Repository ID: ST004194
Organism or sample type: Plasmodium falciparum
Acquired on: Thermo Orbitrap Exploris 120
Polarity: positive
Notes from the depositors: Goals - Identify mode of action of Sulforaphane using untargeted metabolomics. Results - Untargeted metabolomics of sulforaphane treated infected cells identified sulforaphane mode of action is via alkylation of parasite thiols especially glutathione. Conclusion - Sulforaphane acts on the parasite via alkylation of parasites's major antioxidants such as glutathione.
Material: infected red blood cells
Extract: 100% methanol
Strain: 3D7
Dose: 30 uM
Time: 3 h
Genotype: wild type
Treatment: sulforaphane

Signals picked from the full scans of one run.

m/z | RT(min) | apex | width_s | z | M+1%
87.625 | 3.08 | 5.1e6 | 29 | - | -
658.616 | 3.11 | 2.8e6 | 6 | - | -
734.570 | 3.14 | 1.1e8 | 122 | 1 | 43
84.510 | 3.14 | 2.9e7 | 18 | - | -
703.575 | 3.14 | 2.7e7 | 68 | 1 | 41
81.619 | 3.14 | 5.4e6 | 55 | - | -
87.625 | 3.14 | 5.2e6 | 7 | - | -
87.736 | 3.14 | 2.7e6 | 39 | - | -
87.177 | 3.14 | 2.4e6 | 6 | - | -
207.159 | 3.20 | 2.9e7 | 16 | 1 | 10
84.622 | 3.20 | 1.2e7 | 5 | - | -
224.186 | 3.20 | 9.3e6 | 16 | 1 | 13
304.285 | 3.27 | 5.7e6 | 16 | 1 | 20
251.185 | 3.27 | 4.3e6 | 16 | - | -
400.342 | 3.30 | 2.8e6 | 22 | - | -
226.180 | 3.31 | 3.4e6 | 7 | 1 | 18
453.845 | 3.31 | 3.2e6 | 12 | - | -
244.191 | 3.31 | 2.7e6 | 8 | - | -
340.259 | 3.34 | 3.6e7 | 9 | 2 | 40
679.512 | 3.36 | 9.6e7 | 8 | 1 | 39
75.502 | 3.36 | 4.6e6 | 7 | - | -
696.538 | 3.36 | 3.5e6 | 7 | 1 | 37
453.344 | 3.37 | 2.7e8 | 5 | 1 | 26
470.370 | 3.37 | 1.4e7 | 5 | 1 | 21
599.402 | 3.39 | 2.7e7 | 4 | 1 | 29
239.149 | 3.39 | 9.2e6 | 4 | 1 | 9
300.202 | 3.39 | 8.1e6 | 4 | - | -
636.335 | 3.39 | 7.6e6 | 4 | 1 | 33
361.140 | 3.39 | 4.6e6 | 4 | - | -
283.175 | 3.39 | 3.8e6 | 4 | - | -
372.249 | 3.39 | 3.6e6 | 3 | - | -
413.288 | 3.39 | 3.3e6 | 5 | 2 | 38
373.233 | 3.40 | 2.8e8 | 5 | 1 | 19
530.282 | 3.40 | 1.5e7 | 4 | 1 | 25
462.349 | 3.40 | 1.2e7 | 6 | 2 | 61
476.250 | 3.40 | 1.1e7 | 4 | 1 | 22
355.223 | 3.40 | 3.1e6 | 5 | - | -
697.522 | 3.42 | 6.0e6 | 10 | 1 | 41
349.265 | 3.43 | 8.6e6 | 8 | 2 | 42
227.175 | 3.45 | 5.2e7 | 16 | 1 | 14
369.352 | 3.46 | 4.0e6 | 24 | - | -
178.035 | 3.48 | 1.1e7 | 11 | - | -
212.095 | 3.49 | 2.2e7 | 7 | - | -
84.622 | 3.51 | 1.2e7 | 7 | - | -
81.619 | 3.51 | 4.8e6 | 5 | - | -
84.510 | 3.60 | 2.7e7 | 21 | - | -
212.095 | 3.60 | 2.3e7 | 8 | 1 | 9
84.622 | 3.60 | 1.3e7 | 14 | - | -
81.619 | 3.60 | 4.9e6 | 18 | - | -
87.401 | 3.60 | 4.6e6 | 9 | - | -
87.736 | 3.60 | 3.4e6 | 22 | - | -
87.512 | 3.60 | 2.5e6 | 40 | - | -
744.555 | 3.62 | 1.7e7 | 149 | 1 | 45
768.554 | 3.62 | 7.4e6 | 137 | - | -
744.589 | 3.63 | 4.8e6 | 123 | 1 | 46
87.625 | 3.65 | 6.6e6 | 16 | - | -
769.558 | 3.68 | 3.7e6 | 133 | - | -
87.625 | 3.75 | 6.9e6 | 11 | - | -
636.557 | 3.77 | 3.8e6 | 74 | - | -
171.113 | 3.84 | 2.7e6 | 68 | - | -
718.539 | 3.86 | 3.3e7 | 137 | - | -
84.510 | 3.87 | 2.5e7 | 11 | - | -
87.625 | 3.87 | 7.5e6 | 4 | - | -
748.587 | 3.91 | 8.1e6 | 128 | 1 | 54
87.736 | 3.91 | 3.9e6 | 13 | - | -
774.601 | 3.92 | 3.2e7 | 137 | - | -
719.542 | 3.92 | 1.5e7 | 132 | - | -
84.622 | 3.92 | 1.2e7 | 17 | - | -
212.095 | 3.95 | 2.5e7 | 30 | - | -
612.557 | 3.98 | 4.7e6 | 69 | 1 | 47
790.623 | 4.09 | 2.4e7 | 134 | - | -
84.622 | 4.09 | 1.0e7 | 5 | - | -
87.625 | 4.09 | 8.2e6 | 21 | - | -
752.559 | 4.09 | 3.2e6 | 101 | - | -
775.604 | 4.10 | 1.5e7 | 136 | - | -
812.617 | 4.10 | 7.6e6 | 133 | - | -
788.616 | 4.13 | 1.8e8 | 138 | 1 | 47
81.619 | 4.13 | 4.2e6 | 19 | - | -
639.576 | 4.13 | 3.8e6 | 69 | - | -
776.607 | 4.15 | 3.8e6 | 121 | - | -
87.736 | 4.16 | 4.1e6 | 29 | - | -
87.401 | 4.16 | 3.7e6 | 11 | - | -
791.625 | 4.18 | 4.5e6 | 100 | - | -
178.035 | 4.19 | 9.1e6 | 13 | - | -
764.608 | 4.19 | 3.3e6 | 109 | 1 | 25
638.572 | 4.25 | 8.2e6 | 74 | - | -
117.139 | 4.25 | 2.6e6 | 85 | - | -
84.622 | 4.30 | 8.7e6 | 9 | - | -
212.095 | 4.35 | 2.3e7 | 55 | - | -
178.035 | 4.41 | 1.0e7 | 5 | - | -
79.021 | 4.41 | 3.5e6 | 15 | - | -
87.625 | 4.48 | 7.7e6 | 48 | - | -
84.622 | 4.48 | 7.0e6 | 13 | - | -
87.736 | 4.48 | 3.7e6 | 11 | - | -
763.600 | 4.55 | 1.3e7 | 166 | - | -
79.021 | 4.55 | 4.1e6 | 13 | - | -
178.035 | 4.61 | 1.1e7 | 9 | - | -
640.589 | 4.61 | 4.2e6 | 50 | 1 | 51
648.629 | 4.62 | 4.4e6 | 77 | 1 | 48
79.021 | 4.68 | 4.8e6 | 4 | - | -
178.035 | 4.80 | 1.5e7 | 16 | - | -
84.510 | 4.82 | 1.1e7 | 8 | - | -
90.091 | 4.91 | 3.4e6 | 33 | - | -
79.021 | 4.92 | 5.3e6 | 15 | - | -
84.510 | 4.94 | 8.5e6 | 5 | - | -
178.035 | 4.96 | 1.7e7 | 7 | - | -
84.510 | 4.99 | 8.2e6 | 10 | - | -
899.789 | 5.06 | 2.7e6 | 90 | - | -
79.021 | 5.09 | 5.6e6 | 11 | - | -
896.770 | 5.12 | 3.1e6 | 81 | - | -
848.770 | 5.12 | 2.6e6 | 81 | - | -
84.622 | 5.14 | 3.2e6 | 59 | - | -
900.801 | 5.18 | 3.9e6 | 91 | - | -
872.770 | 5.18 | 3.8e6 | 82 | 1 | 61
876.801 | 5.20 | 6.1e6 | 91 | 1 | 65
874.786 | 5.31 | 5.2e6 | 90 | - | -
87.625 | 5.31 | 3.4e6 | 5 | - | -
81.045 | 5.32 | 2.4e6 | 27 | - | -
875.789 | 5.37 | 3.1e6 | 86 | - | -
924.801 | 5.38 | 2.4e6 | 85 | 1 | 66
902.817 | 5.40 | 3.5e6 | 87 | 1 | 61
898.786 | 5.41 | 4.9e6 | 80 | - | -
901.805 | 5.41 | 2.7e6 | 88 | - | -
130.159 | 5.46 | 3.8e6 | 23 | - | -
87.625 | 5.46 | 3.0e6 | 5 | - | -
87.625 | 5.52 | 2.9e6 | 38 | - | -
79.021 | 5.55 | 7.5e6 | 34 | - | -
84.510 | 5.64 | 4.9e6 | 25 | - | -
114.037 | 5.69 | 4.9e6 | 59 | - | -
79.021 | 5.73 | 5.6e6 | 17 | - | -
178.035 | 5.76 | 3.1e7 | 54 | 1 | 6
401.265 | 5.76 | 7.9e6 | 64 | - | -
130.159 | 5.76 | 6.0e6 | 24 | - | -
790.560 | 5.85 | 4.4e6 | 80 | 1 | 49
130.159 | 5.95 | 4.5e6 | 9 | - | -
81.045 | 5.95 | 3.0e6 | 35 | - | -
811.669 | 6.01 | 4.8e6 | 166 | - | -
79.021 | 6.07 | 5.1e6 | 7 | - | -
812.671 | 6.07 | 2.7e6 | 171 | - | -
813.684 | 6.10 | 3.8e7 | 116 | 1 | 54
815.699 | 6.10 | 2.5e7 | 50 | 1 | 51
787.669 | 6.10 | 9.5e6 | 45 | 1 | 51
731.607 | 6.10 | 5.3e6 | 31 | 1 | 48
701.560 | 6.10 | 2.5e6 | 23 | 1 | 49
689.560 | 6.10 | 2.4e6 | 19 | 1 | 36
703.575 | 6.11 | 3.6e7 | 22 | 1 | 43
675.544 | 6.11 | 3.5e6 | 15 | 1 | 43
81.045 | 6.11 | 2.7e6 | 21 | - | -
785.653 | 6.11 | 2.5e6 | 48 | 1 | 51
75.613 | 6.14 | 6.1e6 | 3 | - | -
400.342 | 6.14 | 4.0e6 | 6 | 1 | 24
426.358 | 6.14 | 3.3e6 | 7 | - | -
387.249 | 6.17 | 1.7e8 | 5 | 1 | 21
75.502 | 6.17 | 4.4e7 | 4 | - | -
466.330 | 6.17 | 2.8e6 | 5 | 1 | 31
480.344 | 6.17 | 2.7e6 | 6 | 1 | 32
484.386 | 6.17 | 2.7e6 | 5 | - | -
662.817 | 6.17 | 2.5e6 | 5 | - | -
453.343 | 6.19 | 2.4e9 | 5 | 1 | 27
679.512 | 6.19 | 1.3e9 | 5 | 1 | 42
227.175 | 6.19 | 2.5e8 | 5 | 1 | 13
470.370 | 6.19 | 1.4e8 | 5 | 1 | 22
696.538 | 6.19 | 4.2e7 | 5 | 1 | 47
75.613 | 6.19 | 2.6e7 | 5 | - | -
613.417 | 6.19 | 2.0e7 | 5 | 1 | 33
475.326 | 6.19 | 1.2e7 | 4 | 1 | 22
524.298 | 6.19 | 6.2e6 | 3 | - | -
75.725 | 6.19 | 4.6e6 | 5 | - | -
526.315 | 6.19 | 4.2e6 | 4 | - | -
480.310 | 6.19 | 3.6e6 | 4 | - | -
496.339 | 6.19 | 3.4e6 | 5 | - | -
454.295 | 6.19 | 3.4e6 | 4 | - | -
435.331 | 6.19 | 3.1e6 | 4 | 1 | 33
482.360 | 6.19 | 2.8e6 | 4 | - | -
482.325 | 6.19 | 2.5e6 | 5 | - | -
209.165 | 6.19 | 2.4e6 | 5 | - | -
79.021 | 6.20 | 2.2e7 | 5 | - | -
453.845 | 6.20 | 1.9e7 | 6 | 1 | 6
701.494 | 6.20 | 7.9e6 | 5 | 1 | 52
905.680 | 6.20 | 6.1e6 | 5 | 1 | 77
355.064 | 6.20 | 3.6e6 | 4 | - | -
227.677 | 6.20 | 3.3e6 | 5 | - | -
371.265 | 6.20 | 3.0e6 | 3 | - | -
124.087 | 6.20 | 3.0e6 | 5 | - | -
476.250 | 6.22 | 3.3e7 | 4 | 1 | 24
530.282 | 6.22 | 2.4e7 | 4 | 1 | 25
599.402 | 6.22 | 1.7e7 | 4 | 1 | 31
298.097 | 6.22 | 7.9e6 | 4 | 1 | 13
202.078 | 6.22 | 7.6e6 | 6 | 1 | 13
123.055 | 6.22 | 7.1e6 | 4 | - | -
332.331 | 6.22 | 4.7e6 | 8 | 1 | 30
372.250 | 6.22 | 3.7e6 | 4 | - | -
825.569 | 6.22 | 3.0e6 | 4 | - | -
526.372 | 6.22 | 2.5e6 | 5 | 2 | 71
442.266 | 6.22 | 2.4e6 | 4 | - | -
340.259 | 6.23 | 1.5e8 | 10 | 2 | 41
413.288 | 6.23 | 4.6e6 | 4 | 2 | 32
304.300 | 6.23 | 3.0e6 | 21 | 1 | 22
615.180 | 6.23 | 2.4e6 | 5 | 1 | 27
84.510 | 6.26 | 2.4e6 | 46 | - | -
130.159 | 6.31 | 8.4e6 | 20 | 1 | 8
114.037 | 6.31 | 2.6e6 | 11 | - | -
170.081 | 6.43 | 1.4e7 | 10 | 1 | 9
130.159 | 6.55 | 5.6e6 | 15 | - | -
75.502 | 6.60 | 3.9e6 | 9 | - | -
188.071 | 6.64 | 8.2e6 | 14 | - | -
247.144 | 6.66 | 5.7e7 | 14 | 1 | 14
114.037 | 6.66 | 3.2e6 | 17 | - | -
118.086 | 6.66 | 2.9e6 | 45 | - | -
75.502 | 6.72 | 3.9e6 | 4 | - | -
114.037 | 6.76 | 2.7e6 | 9 | - | -
171.113 | 6.81 | 2.8e6 | 38 | - | -
75.502 | 6.88 | 3.6e6 | 26 | - | -
171.113 | 6.90 | 2.9e6 | 5 | - | -
302.150 | 7.05 | 8.4e6 | 24 | - | -
343.161 | 7.10 | 3.7e6 | 15 | 1 | 19
215.139 | 7.10 | 3.1e6 | 21 | 1 | 12
414.235 | 7.17 | 9.7e6 | 16 | - | -
90.091 | 7.17 | 2.7e6 | 32 | 1 | 6
299.055 | 7.23 | 6.5e6 | 16 | 1 | 9
114.037 | 7.23 | 3.4e6 | 34 | 1 | 6
75.502 | 7.26 | 3.4e6 | 8 | - | -
118.086 | 7.26 | 2.8e6 | 35 | - | -
218.139 | 7.29 | 1.0e7 | 12 | 1 | 11
171.113 | 7.31 | 3.7e6 | 72 | 1 | 11
90.091 | 7.34 | 2.6e6 | 26 | - | -
373.233 | 7.36 | 3.6e7 | 33 | 1 | 18
75.502 | 7.36 | 3.4e6 | 7 | - | -
241.155 | 7.39 | 9.3e6 | 15 | 1 | 12
162.149 | 7.43 | 2.5e6 | 30 | - | -
343.198 | 7.48 | 6.7e6 | 16 | 1 | 15
75.502 | 7.48 | 3.5e6 | 11 | - | -
229.155 | 7.49 | 6.5e6 | 14 | 1 | 14
549.748 | 7.54 | 2.9e6 | 17 | 2 | 51
349.265 | 7.58 | 3.3e6 | 39 | 2 | 44
114.037 | 7.69 | 3.3e6 | 20 | - | -
417.198 | 7.70 | 3.2e7 | 17 | 1 | 17
655.297 | 7.70 | 8.8e6 | 16 | 1 | 28
90.091 | 7.70 | 2.5e6 | 12 | - | -
114.037 | 7.80 | 3.7e6 | 5 | - | -
212.095 | 7.81 | 7.0e7 | 90 | - | -
178.035 | 7.81 | 1.7e7 | 119 | - | -
166.086 | 7.83 | 1.7e7 | 8 | 1 | 10
404.185 | 7.83 | 1.1e7 | 13 | 1 | 18
224.128 | 7.83 | 6.2e6 | 19 | 1 | 13
120.081 | 7.83 | 3.0e6 | 12 | 1 | 12
262.165 | 7.89 | 2.8e6 | 14 | 1 | 18
114.037 | 7.90 | 3.5e6 | 18 | - | -
440.251 | 7.96 | 5.0e6 | 19 | - | -
137.046 | 8.01 | 3.9e7 | 12 | - | -
737.286 | 8.01 | 3.8e6 | 32 | 1 | 29
75.502 | 8.04 | 3.3e6 | 17 | - | -
475.326 | 8.04 | 2.4e6 | 25 | - | -
79.479 | 8.16 | 2.4e6 | 10 | - | -
239.118 | 8.19 | 3.5e6 | 12 | - | -
239.099 | 8.22 | 1.1e7 | 21 | - | -
79.479 | 8.22 | 2.9e6 | 5 | - | -
477.187 | 8.22 | 2.7e6 | 18 | - | -
204.123 | 8.23 | 5.9e7 | 14 | 1 | 10
953.403 | 8.23 | 1.7e7 | 25 | - | -
86.096 | 8.23 | 5.4e6 | 7 | - | -
79.479 | 8.23 | 3.1e6 | 5 | - | -
202.078 | 8.26 | 6.8e6 | 27 | 1 | 16
239.106 | 8.28 | 1.6e9 | 24 | 1 | 8
477.205 | 8.28 | 4.6e8 | 25 | 1 | 18
715.304 | 8.28 | 7.0e7 | 24 | 1 | 28
132.102 | 8.28 | 2.4e7 | 15 | 1 | 6
370.201 | 8.28 | 2.3e7 | 13 | 1 | 14
954.404 | 8.28 | 9.0e6 | 21 | 1 | 42
240.106 | 8.28 | 6.5e6 | 26 | - | -
240.103 | 8.28 | 6.3e6 | 25 | - | -
834.353 | 8.28 | 4.6e6 | 24 | 2 | 76
86.096 | 8.30 | 5.4e6 | 7 | 1 | 6
239.098 | 8.31 | 1.4e7 | 17 | - | -
239.116 | 8.31 | 6.8e6 | 7 | - | -
953.904 | 8.31 | 4.4e6 | 25 | 1 | 64
477.182 | 8.31 | 3.2e6 | 23 | - | -
118.086 | 8.34 | 3.4e6 | 5 | - | -
239.112 | 8.39 | 9.3e6 | 22 | - | -
284.164 | 8.40 | 5.4e6 | 46 | - | -
75.502 | 8.43 | 3.6e6 | 19 | - | -
688.293 | 8.43 | 2.5e6 | 57 | - | -
261.145 | 8.45 | 2.5e6 | 16 | 1 | 13
450.194 | 8.48 | 2.3e7 | 64 | 1 | 15
118.086 | 8.49 | 3.0e7 | 6 | - | -
132.102 | 8.55 | 2.7e7 | 5 | - | -
86.096 | 8.55 | 8.3e6 | 5 | - | -
261.088 | 8.55 | 2.5e6 | 18 | - | -
384.188 | 8.60 | 1.1e7 | 14 | 1 | 16
118.086 | 8.62 | 6.9e7 | 9 | 1 | 5
114.037 | 8.62 | 3.6e6 | 5 | - | -
212.095 | 8.66 | 9.8e7 | 34 | - | -
132.102 | 8.66 | 4.3e7 | 11 | 1 | 6
86.096 | 8.66 | 1.3e7 | 9 | 1 | 5
214.091 | 8.66 | 4.3e6 | 33 | - | -
227.114 | 8.68 | 2.6e6 | 16 | 1 | 10
104.071 | 8.68 | 2.4e6 | 22 | - | -
178.035 | 8.74 | 2.1e7 | 35 | - | -
90.091 | 8.74 | 3.1e6 | 35 | - | -
114.037 | 8.77 | 4.2e6 | 20 | - | -
75.502 | 8.77 | 3.0e6 | 5 | - | -
150.058 | 8.81 | 6.5e6 | 5 | - | -
188.128 | 8.84 | 4.4e6 | 5 | 1 | 13
171.113 | 8.89 | 3.0e6 | 7 | - | -
150.058 | 8.91 | 9.7e6 | 10 | 1 | 7
187.108 | 8.92 | 6.5e7 | 16 | 1 | 9
75.502 | 8.94 | 3.2e6 | 16 | - | -
696.207 | 8.95 | 3.9e6 | 25 | - | -
114.037 | 9.03 | 4.0e6 | 17 | - | -
485.138 | 9.03 | 3.1e6 | 15 | - | -
178.035 | 9.07 | 2.0e7 | 19 | 1 | 7
485.119 | 9.09 | 5.5e8 | 16 | 1 | 21
969.232 | 9.09 | 6.9e6 | 16 | 1 | 49
475.326 | 9.09 | 5.3e6 | 18 | 1 | 27
188.071 | 9.09 | 3.9e6 | 13 | 1 | 11
75.502 | 9.09 | 3.4e6 | 7 | - | -
489.111 | 9.09 | 2.8e6 | 16 | - | -
205.097 | 9.10 | 3.6e6 | 15 | 1 | 22
217.118 | 9.12 | 2.6e7 | 23 | 1 | 9
485.100 | 9.12 | 3.0e6 | 12 | 1 | 27
616.177 | 9.22 | 4.8e6 | 82 | - | -
507.101 | 9.22 | 3.1e6 | 27 | 1 | 20
104.071 | 9.33 | 3.4e6 | 26 | - | -
130.086 | 9.38 | 3.1e7 | 5 | - | -
213.098 | 9.42 | 2.0e7 | 25 | 1 | 5
130.086 | 9.45 | 5.6e7 | 11 | 1 | 6
341.174 | 9.45 | 5.2e6 | 13 | 1 | 14
84.081 | 9.45 | 4.2e6 | 12 | 1 | 5
118.123 | 9.45 | 3.4e6 | 20 | - | -
90.091 | 9.45 | 3.3e6 | 19 | - | -
171.113 | 9.45 | 3.2e6 | 58 | - | -
203.139 | 9.47 | 1.2e7 | 11 | 1 | 9
75.502 | 9.47 | 3.9e6 | 5 | - | -
278.123 | 9.47 | 3.2e6 | 20 | 1 | 13
118.086 | 9.48 | 1.5e7 | 5 | - | -
118.086 | 9.54 | 2.4e7 | 5 | - | -
234.077 | 9.57 | 2.9e6 | 56 | - | -
118.086 | 9.59 | 3.2e7 | 6 | 1 | 5
72.081 | 9.59 | 1.0e7 | 14 | 1 | 4
241.155 | 9.59 | 4.1e6 | 15 | 1 | 13
172.133 | 9.61 | 6.7e6 | 12 | 1 | 12
116.071 | 9.64 | 1.2e7 | 4 | - | -
152.057 | 9.67 | 3.3e6 | 6 | - | -
116.071 | 9.70 | 8.7e7 | 5 | - | -
262.129 | 9.71 | 7.5e6 | 14 | 1 | 10
224.128 | 9.71 | 3.8e6 | 94 | - | -
229.155 | 9.74 | 3.3e6 | 12 | 1 | 12
116.070 | 9.76 | 1.5e8 | 4 | 1 | 0
117.074 | 9.76 | 8.0e6 | 11 | - | -
70.065 | 9.76 | 7.5e6 | 10 | 1 | 6
116.071 | 9.79 | 1.4e8 | 12 | 1 | 0
327.159 | 9.79 | 5.5e6 | 16 | 1 | 12
731.240 | 9.80 | 2.7e6 | 14 | 1 | 44
75.502 | 9.82 | 3.3e6 | 21 | - | -
118.086 | 9.85 | 3.5e6 | 70 | - | -
255.101 | 9.88 | 1.4e7 | 18 | - | -
118.123 | 9.91 | 5.0e6 | 6 | - | -
160.133 | 9.92 | 7.9e6 | 7 | - | -
162.112 | 9.97 | 3.4e7 | 12 | 1 | 7
146.118 | 9.97 | 1.2e7 | 12 | 1 | 6
701.494 | 9.99 | 5.8e6 | 58 | - | -
385.129 | 10.02 | 1.6e7 | 16 | 1 | 15
327.130 | 10.03 | 2.2e7 | 12 | 1 | 14
596.217 | 10.03 | 8.2e6 | 13 | 1 | 23
75.502 | 10.03 | 3.1e6 | 7 | - | -
118.123 | 10.05 | 6.5e6 | 6 | - | -
489.267 | 10.05 | 2.8e6 | 13 | 1 | 20
341.263 | 10.11 | 8.9e6 | 113 | - | -
182.081 | 10.12 | 1.3e7 | 14 | 1 | 10
246.181 | 10.15 | 3.3e6 | 13 | 1 | 13
118.123 | 10.19 | 5.5e6 | 11 | - | -
166.053 | 10.22 | 6.9e6 | 15 | 1 | 6
461.272 | 10.22 | 4.6e6 | 14 | - | -
75.502 | 10.22 | 3.0e6 | 9 | - | -
441.202 | 10.23 | 4.4e6 | 11 | 1 | 19
73.791 | 10.26 | 3.2e6 | 5 | - | -
230.114 | 10.28 | 1.8e7 | 13 | 1 | 10
559.158 | 10.28 | 1.0e7 | 15 | 1 | 19
258.110 | 10.28 | 8.0e6 | 11 | 1 | 9
75.502 | 10.28 | 3.3e6 | 15 | - | -
123.055 | 10.31 | 6.9e6 | 5 | - | -
348.070 | 10.32 | 2.2e7 | 16 | 1 | 11
332.562 | 10.34 | 2.1e7 | 16 | 2 | 24
73.791 | 10.35 | 4.7e6 | 5 | - | -
664.117 | 10.38 | 1.0e8 | 17 | 1 | 24
123.055 | 10.43 | 9.9e6 | 16 | - | -
436.746 | 10.43 | 5.4e6 | 18 | 2 | 37
542.069 | 10.43 | 4.4e6 | 16 | 1 | 17
170.058 | 10.43 | 3.5e6 | 5 | - | -
212.095 | 10.44 | 1.7e8 | 32 | - | -
214.091 | 10.44 | 7.2e6 | 31 | 1 | 9
184.073 | 10.44 | 4.4e6 | 15 | 1 | 6
170.058 | 10.47 | 3.9e6 | 7 | 1 | 5
490.251 | 10.49 | 3.4e6 | 14 | 1 | 28
233.113 | 10.52 | 2.8e6 | 13 | 1 | 11
75.502 | 10.53 | 3.2e6 | 8 | - | -
375.224 | 10.55 | 3.9e6 | 14 | 1 | 17
473.120 | 10.57 | 1.7e7 | 13 | 1 | 15
123.055 | 10.63 | 5.9e6 | 16 | - | -
665.101 | 10.63 | 3.1e6 | 13 | 1 | 27
